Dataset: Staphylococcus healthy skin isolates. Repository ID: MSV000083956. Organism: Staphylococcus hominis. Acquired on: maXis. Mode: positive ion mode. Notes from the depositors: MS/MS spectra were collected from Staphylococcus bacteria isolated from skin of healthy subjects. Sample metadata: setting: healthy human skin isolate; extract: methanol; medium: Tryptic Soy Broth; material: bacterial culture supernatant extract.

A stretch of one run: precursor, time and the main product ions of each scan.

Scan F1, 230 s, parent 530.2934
229.153 : 100 | 530.296 : 45 | 230.161 : 20 | 245.132 : 14 | 155.076 : 10 | 127.089 : 9 | 326.198 : 8 | 212.143 : 8 | 285.093 : 7 | 124.036 : 7

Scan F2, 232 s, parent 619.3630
344.180 : 100 | 312.225 : 69 | 213.158 : 39 | 227.102 : 31 | 229.154 : 25 | 245.125 : 17 | 199.105 : 17 | 313.228 : 15 | 217.134 : 14 | 342.178 : 14

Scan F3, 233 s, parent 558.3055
236.138 : 100 | 264.131 : 87 | 215.136 : 61 | 229.147 : 31 | 219.111 : 29 | 183.148 : 28 | 163.052 : 24 | 360.195 : 22 | 230.114 : 14 | 255.107 : 14

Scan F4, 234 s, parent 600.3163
230.114 : 100 | 485.250 : 95 | 275.115 : 86 | 229.153 : 82 | 600.311 : 81 | 247.119 : 71 | 372.166 : 52 | 211.144 : 35 | 230.160 : 33 | 245.136 : 32

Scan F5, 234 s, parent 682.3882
360.191 : 100 | 263.133 : 53 | 229.155 : 32 | 245.112 : 31 | 230.112 : 25 | 653.364 : 23 | 679.344 : 20 | 453.248 : 20 | 340.163 : 19 | 243.134 : 19

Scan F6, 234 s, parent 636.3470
245.108 : 100 | 229.156 : 87 | 326.205 : 55 | 217.132 : 42 | 285.125 : 40 | 116.061 : 38 | 342.185 : 36 | 183.151 : 35 | 324.199 : 32 | 227.056 : 31

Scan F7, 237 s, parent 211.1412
211.141 : 100 | 183.154 : 13 | 98.060 : 10 | 209.167 : 8

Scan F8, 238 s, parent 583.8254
344.179 : 100 | 360.188 : 73 | 241.156 : 67 | 345.180 : 40 | 229.149 : 39 | 455.257 : 28 | 472.244 : 26 | 342.173 : 23 | 227.101 : 22 | 213.155 : 22

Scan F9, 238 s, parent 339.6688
325.136 : 100 | 258.058 : 88 | 116.070 : 84 | 212.057 : 36 | 147.079 : 28 | 143.116 : 26 | 178.076 : 26 | 117.063 : 25 | 193.125 : 24 | 250.089 : 23

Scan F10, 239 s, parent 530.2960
229.153 : 100 | 530.295 : 46 | 230.158 : 20 | 255.111 : 15 | 267.117 : 14 | 380.152 : 14 | 86.100 : 12 | 326.211 : 11 | 283.110 : 10 | 283.089 : 9

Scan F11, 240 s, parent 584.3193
326.204 : 100 | 231.124 : 65 | 211.142 : 54 | 259.118 : 42 | 469.251 : 36 | 229.156 : 35 | 116.068 : 34 | 183.145 : 20 | 360.189 : 18 | 584.324 : 18

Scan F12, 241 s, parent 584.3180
259.117 : 100 | 183.147 : 75 | 231.118 : 68 | 326.208 : 61 | 116.069 : 49 | 356.168 : 39 | 211.142 : 33 | 229.142 : 28 | 469.254 : 27 | 344.187 : 27

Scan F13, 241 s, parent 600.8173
229.154 : 100 | 383.237 : 18 | 183.149 : 18 | 286.182 : 16 | 302.137 : 16 | 247.110 : 14 | 192.071 : 14 | 277.184 : 13 | 365.198 : 12 | 230.119 : 12

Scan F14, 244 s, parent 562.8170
199.145 : 100 | 344.182 : 92 | 229.147 : 65 | 227.094 : 47 | 183.095 : 41 | 171.145 : 35 | 217.130 : 33 | 463.746 : 32 | 294.182 : 32 | 172.152 : 31

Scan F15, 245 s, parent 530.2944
229.153 : 100 | 530.290 : 37 | 155.078 : 29 | 255.112 : 22 | 283.111 : 16 | 206.056 : 15 | 228.121 : 14 | 273.127 : 13 | 283.155 : 11 | 321.139 : 10

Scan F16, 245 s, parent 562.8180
344.181 : 100 | 229.152 : 99 | 171.148 : 56 | 118.088 : 51 | 199.137 : 50 | 116.069 : 45 | 316.138 : 34 | 345.180 : 31 | 245.125 : 31 | 217.140 : 28

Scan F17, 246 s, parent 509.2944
281.148 : 100 | 394.230 : 64 | 229.150 : 62 | 282.158 : 31 | 227.120 : 20 | 472.248 : 20 | 255.142 : 19 | 245.121 : 18 | 399.165 : 16 | 215.140 : 16

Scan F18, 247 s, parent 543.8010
116.070 : 100 | 229.156 : 40 | 233.137 : 13 | 392.161 : 12 | 223.140 : 11 | 261.129 : 11 | 218.091 : 10 | 505.238 : 10 | 227.113 : 8 | 533.264 : 8

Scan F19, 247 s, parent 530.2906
229.156 : 100 | 530.288 : 60 | 116.074 : 32 | 227.113 : 28 | 283.103 : 15 | 487.283 : 14 | 230.150 : 13 | 155.087 : 12 | 341.672 : 12 | 528.346 : 10

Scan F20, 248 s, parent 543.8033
116.068 : 100 | 229.154 : 42 | 284.132 : 17 | 207.116 : 16 | 244.136 : 15 | 326.210 : 15 | 183.145 : 14 | 255.113 : 13 | 261.101 : 13 | 215.139 : 12

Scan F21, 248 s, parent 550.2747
230.111 : 100 | 229.152 : 50 | 326.206 : 35 | 116.068 : 27 | 337.227 : 26 | 213.088 : 24 | 155.080 : 22 | 183.145 : 22 | 359.138 : 21 | 185.095 : 19

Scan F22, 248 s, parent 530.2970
229.153 : 100 | 244.131 : 24 | 215.136 : 19 | 260.078 : 18 | 411.699 : 17 | 230.138 : 17 | 403.675 : 17 | 245.167 : 17 | 321.165 : 17 | 116.057 : 16

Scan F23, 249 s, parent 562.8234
344.180 : 100 | 229.153 : 55 | 199.142 : 39 | 245.123 : 35 | 118.087 : 31 | 171.151 : 28 | 227.106 : 25 | 303.215 : 22 | 214.125 : 22 | 361.186 : 21

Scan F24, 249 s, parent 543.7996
229.151 : 100 | 116.071 : 43 | 252.076 : 40 | 207.107 : 24 | 216.146 : 24 | 215.141 : 22 | 477.260 : 22 | 132.105 : 21 | 211.151 : 18 | 331.160 : 18

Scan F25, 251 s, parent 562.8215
344.183 : 100 | 455.252 : 74 | 229.152 : 73 | 199.142 : 69 | 171.147 : 67 | 472.297 : 54 | 118.088 : 42 | 244.129 : 41 | 229.117 : 35 | 195.104 : 34

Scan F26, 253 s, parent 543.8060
116.071 : 100 | 229.153 : 34 | 233.136 : 12 | 117.072 : 9 | 215.129 : 9 | 358.186 : 8 | 261.128 : 7 | 230.115 : 7 | 234.144 : 6 | 229.119 : 6

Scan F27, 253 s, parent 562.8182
344.177 : 100 | 230.112 : 70 | 217.133 : 58 | 199.142 : 48 | 245.117 : 45 | 345.181 : 43 | 472.289 : 42 | 472.243 : 41 | 118.081 : 39 | 229.150 : 34

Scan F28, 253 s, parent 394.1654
394.166 : 100 | 334.140 : 58 | 304.141 : 45 | 116.065 : 42 | 271.135 : 34 | 198.123 : 32 | 288.135 : 29 | 316.131 : 29 | 375.049 : 28 | 104.062 : 27

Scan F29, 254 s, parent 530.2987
229.152 : 100 | 530.299 : 58 | 155.076 : 37 | 116.073 : 34 | 215.145 : 27 | 284.105 : 24 | 376.222 : 24 | 231.140 : 24 | 527.359 : 22 | 420.218 : 22

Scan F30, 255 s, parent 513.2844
245.113 : 100 | 199.141 : 60 | 273.197 : 27 | 511.205 : 27 | 86.095 : 23 | 492.276 : 21 | 294.139 : 21 | 174.132 : 21 | 285.156 : 21 | 244.128 : 20

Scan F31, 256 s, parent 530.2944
229.151 : 100 | 530.294 : 62 | 230.157 : 25 | 282.152 : 21 | 116.071 : 17 | 302.148 : 16 | 512.165 : 15 | 213.121 : 15 | 397.205 : 15 | 272.036 : 14

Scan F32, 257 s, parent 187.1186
187.116 : 100 | 163.114 : 37 | 181.121 : 32 | 98.029 : 31 | 127.017 : 30 | 162.905 : 19 | 142.124 : 18

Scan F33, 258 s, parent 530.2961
229.154 : 100 | 530.302 : 52 | 264.156 : 22 | 166.082 : 18 | 419.188 : 17 | 116.070 : 16 | 217.125 : 16 | 377.218 : 16 | 415.089 : 15 | 136.077 : 15

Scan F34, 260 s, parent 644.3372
229.152 : 100 | 283.106 : 33 | 257.156 : 28 | 255.109 : 26 | 624.355 : 26 | 256.112 : 22 | 215.139 : 21 | 116.068 : 20 | 228.121 : 19 | 227.119 : 18

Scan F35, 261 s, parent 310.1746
310.173 : 100 | 193.096 : 23 | 264.169 : 18 | 291.193 : 15 | 116.046 : 13 | 150.109 : 12 | 292.172 : 11 | 104.048 : 10 | 265.161 : 9 | 116.065 : 8

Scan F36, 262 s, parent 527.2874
229.151 : 100 | 299.135 : 74 | 200.067 : 49 | 271.146 : 39 | 206.054 : 23 | 399.194 : 20 | 188.046 : 20 | 222.126 : 17 | 184.069 : 16 | 273.113 : 16

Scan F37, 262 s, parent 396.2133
229.155 : 100 | 353.123 : 31 | 230.163 : 29 | 213.122 : 28 | 366.210 : 26 | 116.069 : 23 | 133.039 : 22 | 158.142 : 22 | 212.064 : 22 | 255.154 : 22

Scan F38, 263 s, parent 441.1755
266.126 : 100 | 441.177 : 43 | 211.142 : 23 | 232.113 : 18 | 439.294 : 18 | 267.128 : 17 | 287.112 : 16 | 294.128 : 16 | 116.074 : 13 | 201.131 : 13

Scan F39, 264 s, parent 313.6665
116.070 : 100 | 273.133 : 67 | 301.127 : 34 | 206.054 : 12 | 188.042 : 11 | 211.138 : 10 | 183.143 : 9 | 302.130 : 8 | 189.045 : 8 | 117.070 : 6

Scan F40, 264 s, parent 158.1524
158.151 : 100 | 127.077 : 23

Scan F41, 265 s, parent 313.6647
301.129 : 100 | 116.067 : 64 | 273.132 : 61 | 183.149 : 29 | 188.036 : 20 | 211.140 : 19 | 166.130 : 17 | 231.129 : 17 | 118.072 : 16 | 206.056 : 12

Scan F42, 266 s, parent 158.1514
158.152 : 100 | 102.088 : 18

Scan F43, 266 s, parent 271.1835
271.184 : 100 | 144.119 : 19 | 158.106 : 16 | 173.060 : 15 | 228.949 : 12 | 211.133 : 12 | 109.093 : 12 | 212.144 : 9 | 242.194 : 9 | 193.105 : 7

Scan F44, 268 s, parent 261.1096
261.108 : 100 | 183.179 : 54 | 256.051 : 26 | 147.079 : 19 | 151.113 : 19 | 206.092 : 16 | 229.041 : 14 | 136.076 : 14 | 219.100 : 6

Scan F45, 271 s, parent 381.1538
381.153 : 100 | 105.033 : 46 | 215.130 : 10 | 273.127 : 10 | 163.055 : 10 | 231.108 : 10 | 171.114 : 9 | 185.073 : 9 | 274.186 : 9 | 197.041 : 8

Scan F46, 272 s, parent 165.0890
165.093 : 100 | 123.043 : 16 | 124.080 : 7 | 107.068 : 6 | 97.992 : 5 | 120.081 : 4 | 149.922 : 2

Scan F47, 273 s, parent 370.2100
229.152 : 100 | 273.134 : 69 | 301.124 : 53 | 183.146 : 23 | 230.153 : 22 | 206.051 : 19 | 211.142 : 15 | 274.134 : 10 | 86.095 : 10 | 229.114 : 9

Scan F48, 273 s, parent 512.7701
245.112 : 100 | 295.158 : 44 | 342.183 : 21 | 283.099 : 17 | 217.130 : 16 | 246.122 : 15 | 358.198 : 15 | 298.162 : 14 | 360.113 : 12 | 215.136 : 12

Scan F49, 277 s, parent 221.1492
221.152 : 100 | 163.038 : 16 | 196.994 : 10

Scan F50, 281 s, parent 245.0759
245.075 : 100 | 230.068 : 10 | 154.061 : 10 | 98.062 : 9 | 200.124 : 8 | 118.084 : 7 | 198.125 : 7 | 197.120 : 7 | 209.156 : 6 | 134.107 : 5

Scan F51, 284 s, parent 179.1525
179.151 : 100 | 123.098 : 13 | 151.072 : 9 | 123.072 : 7 | 162.121 : 7 | 124.095 : 4 | 162.105 : 3

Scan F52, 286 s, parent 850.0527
807.993 : 100 | 850.050 : 39 | 809.015 : 22 | 675.983 : 12 | 807.910 : 11 | 656.961 : 9 | 543.964 : 8 | 299.925 : 8 | 244.138 : 8 | 229.150 : 7

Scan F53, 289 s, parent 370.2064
229.151 : 100 | 273.132 : 36 | 301.127 : 34 | 183.144 : 10 | 230.157 : 9 | 302.119 : 7 | 242.143 : 5 | 211.145 : 5 | 274.137 : 5 | 301.094 : 5

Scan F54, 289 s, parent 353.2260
353.228 : 100 | 271.089 : 24 | 324.834 : 24 | 330.303 : 24 | 308.070 : 23 | 256.225 : 22 | 163.010 : 21 | 332.865 : 21 | 335.048 : 21 | 289.112 : 20

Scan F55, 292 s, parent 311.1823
237.110 : 100 | 209.114 : 92 | 311.179 : 84 | 255.124 : 55 | 309.197 : 35 | 238.118 : 23 | 210.113 : 19 | 256.123 : 18 | 293.174 : 16 | 175.100 : 15

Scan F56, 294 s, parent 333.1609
220.133 : 100 | 333.158 : 17 | 234.150 : 11 | 102.057 : 11 | 116.072 : 10 | 234.127 : 9 | 287.105 : 8 | 188.147 : 8 | 105.067 : 8 | 324.153 : 8

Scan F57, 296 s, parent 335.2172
335.217 : 100 | 83.086 : 16 | 258.251 : 16 | 331.098 : 14 | 185.067 : 12 | 237.141 : 12 | 171.100 : 11 | 293.104 : 11 | 199.094 : 10 | 264.118 : 10

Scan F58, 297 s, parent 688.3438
326.205 : 100 | 335.146 : 89 | 268.069 : 67 | 363.141 : 47 | 183.147 : 41 | 211.143 : 37 | 573.277 : 31 | 688.340 : 20 | 250.058 : 19 | 364.150 : 18

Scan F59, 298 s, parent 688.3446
326.205 : 100 | 335.143 : 68 | 268.068 : 56 | 183.148 : 41 | 573.267 : 41 | 688.352 : 27 | 250.058 : 23 | 211.144 : 22 | 363.131 : 19 | 364.127 : 15

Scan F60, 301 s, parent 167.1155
167.115 : 100 | 120.076 : 45 | 122.099 : 27 | 84.959 : 23 | 125.984 : 20 | 103.062 : 15

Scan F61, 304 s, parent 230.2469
181.091 : 100 | 158.090 : 55 | 213.182 : 48 | 212.241 : 46 | 213.248 : 16 | 195.141 : 13

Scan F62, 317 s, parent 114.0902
114.068 : 100 | 113.965 : 83 | 114.041 : 19

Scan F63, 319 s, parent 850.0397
808.001 : 100 | 850.035 : 24 | 675.950 : 14 | 809.033 : 12 | 563.954 : 12 | 808.999 : 10 | 543.949 : 8 | 808.949 : 7 | 345.914 : 6 | 468.183 : 6

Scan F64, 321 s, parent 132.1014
132.103 : 100 | 86.100 : 24

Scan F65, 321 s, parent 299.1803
279.233 : 100 | 280.231 : 89 | 275.246 : 68 | 183.048 : 56 | 261.209 : 54 | 297.195 : 53 | 258.199 : 52 | 297.031 : 49 | 188.066 : 47 | 297.233 : 32

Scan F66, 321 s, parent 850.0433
807.996 : 100 | 809.004 : 23 | 850.041 : 20 | 175.986 : 17 | 807.904 : 16 | 451.940 : 10 | 676.006 : 10 | 369.949 : 9 | 256.962 : 9 | 238.949 : 9

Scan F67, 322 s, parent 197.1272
197.125 : 100 | 169.130 : 14 | 178.117 : 3 | 174.978 : 3 | 170.123 : 3 | 123.044 : 2

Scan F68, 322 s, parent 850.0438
808.003 : 100 | 850.050 : 45 | 807.939 : 20 | 675.987 : 15 | 808.979 : 13 | 252.068 : 11 | 543.967 : 11 | 290.957 : 10 | 319.903 : 10 | 676.982 : 9

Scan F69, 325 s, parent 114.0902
114.089 : 100 | 113.970 : 14 | 114.115 : 12 | 114.053 : 4

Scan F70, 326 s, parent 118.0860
118.083 : 100 | 118.126 : 19

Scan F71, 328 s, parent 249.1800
249.177 : 100 | 189.040 : 10 | 130.085 : 10 | 171.099 : 6

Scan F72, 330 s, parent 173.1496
173.152 : 100 | 132.108 : 16 | 89.055 : 15 | 103.074 : 14

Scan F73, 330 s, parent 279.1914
279.195 : 100 | 91.045 : 13 | 120.083 : 13 | 232.907 : 13 | 238.117 : 10 | 262.104 : 10 | 178.054 : 9 | 179.104 : 8 | 135.117 : 7

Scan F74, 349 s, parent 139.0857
139.084 : 100 | 121.073 : 11 | 120.042 : 6 | 92.058 : 5

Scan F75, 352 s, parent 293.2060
293.204 : 100 | 291.098 : 10 | 291.242 : 10 | 149.026 : 7 | 237.942 : 4 | 291.310 : 3 | 166.088 : 2 | 243.023 : 2

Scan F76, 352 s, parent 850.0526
807.994 : 100 | 319.937 : 19 | 675.970 : 18 | 850.046 : 17 | 234.128 : 12 | 297.937 : 10 | 269.900 : 10 | 320.905 : 10 | 441.991 : 10 | 809.012 : 9

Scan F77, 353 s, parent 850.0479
808.005 : 100 | 850.057 : 81 | 808.994 : 41 | 299.916 : 36 | 317.913 : 19 | 247.937 : 18 | 451.930 : 17 | 254.969 : 17 | 695.976 : 17 | 543.956 : 16

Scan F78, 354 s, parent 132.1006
132.100 : 100 | 86.098 : 16

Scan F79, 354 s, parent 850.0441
808.001 : 100 | 809.000 : 32 | 850.046 : 28 | 675.988 : 26 | 266.925 : 15 | 543.981 : 15 | 499.358 : 14 | 297.878 : 12 | 228.908 : 12 | 460.984 : 12

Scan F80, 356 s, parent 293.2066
235.135 : 100 | 291.235 : 96 | 82.023 : 95 | 149.132 : 86 | 227.002 : 79 | 248.948 : 79 | 251.158 : 29

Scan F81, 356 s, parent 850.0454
808.006 : 100 | 850.050 : 67 | 675.979 : 36 | 337.967 : 19 | 384.121 : 18 | 809.004 : 17 | 269.199 : 16 | 807.846 : 16 | 338.137 : 16 | 246.912 : 15

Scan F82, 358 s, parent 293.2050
293.203 : 100 | 291.260 : 20 | 175.109 : 15 | 180.061 : 14

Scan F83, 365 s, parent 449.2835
449.289 : 100 | 141.164 : 9 | 107.108 : 8 | 345.117 : 8 | 259.074 : 7 | 199.103 : 7 | 405.131 : 6 | 310.227 : 6 | 157.086 : 5 | 447.301 : 5

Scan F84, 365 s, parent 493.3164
493.312 : 100 | 197.133 : 14 | 220.077 : 10 | 242.282 : 9 | 177.084 : 9 | 381.173 : 9 | 80.948 : 8 | 473.179 : 8 | 401.837 : 7 | 456.138 : 7

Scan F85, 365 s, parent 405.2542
405.257 : 100 | 286.000 : 14 | 252.139 : 14 | 110.059 : 13 | 402.154 : 13 | 230.128 : 12 | 217.115 : 11 | 231.008 : 10 | 308.161 : 9 | 325.066 : 8

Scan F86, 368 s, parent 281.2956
281.292 : 100 | 95.080 : 12 | 263.228 : 10 | 212.852 : 9 | 141.126 : 8 | 109.099 : 6

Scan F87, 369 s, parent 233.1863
233.184 : 100 | 163.108 : 50 | 135.077 : 47 | 177.127 : 44 | 149.095 : 15 | 107.052 : 11 | 111.117 : 10 | 136.085 : 8 | 215.119 : 8 | 149.004 : 6

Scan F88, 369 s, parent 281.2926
281.294 : 100 | 263.236 : 10

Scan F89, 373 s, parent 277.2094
277.211 : 100 | 190.968 : 15 | 102.077 : 12 | 192.016 : 11 | 259.074 : 10 | 118.083 : 9 | 208.085 : 4

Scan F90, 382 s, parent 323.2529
323.253 : 100 | 128.071 : 12 | 137.058 : 10 | 279.222 : 8 | 317.105 : 7 | 265.228 : 4

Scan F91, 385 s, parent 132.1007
132.100 : 100 | 86.095 : 48 | 86.120 : 4

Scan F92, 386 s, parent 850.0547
850.062 : 100 | 808.023 : 79 | 655.960 : 29 | 809.021 : 20 | 676.964 : 17 | 543.864 : 16 | 248.923 : 16 | 348.960 : 16 | 317.942 : 15 | 321.928 : 15

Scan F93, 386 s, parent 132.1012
86.095 : 100 | 132.099 : 67

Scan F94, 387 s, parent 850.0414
808.005 : 100 | 850.048 : 48 | 809.006 : 23 | 245.950 : 15 | 542.919 : 10 | 809.964 : 9 | 563.957 : 9 | 223.114 : 8 | 639.844 : 8 | 675.964 : 8

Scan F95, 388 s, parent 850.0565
808.013 : 100 | 850.050 : 43 | 543.961 : 18 | 675.998 : 16 | 155.980 : 15 | 320.912 : 14 | 431.950 : 14 | 388.961 : 13 | 391.935 : 13 | 344.932 : 13

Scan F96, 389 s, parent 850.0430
807.992 : 100 | 850.054 : 62 | 809.022 : 40 | 807.935 : 36 | 675.984 : 24 | 359.961 : 23 | 788.002 : 23 | 675.939 : 22 | 472.956 : 21 | 543.962 : 21

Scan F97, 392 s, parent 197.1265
197.125 : 100 | 169.131 : 12 | 84.080 : 5 | 113.059 : 4 | 178.089 : 3 | 190.950 : 3

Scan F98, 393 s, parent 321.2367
321.233 : 100 | 319.221 : 18 | 287.150 : 13 | 130.051 : 12 | 203.108 : 11

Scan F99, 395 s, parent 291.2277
234.120 : 100 | 233.118 : 67 | 266.983 : 54

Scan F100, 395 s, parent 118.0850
118.084 : 100 | 118.064 : 21 | 117.075 : 11
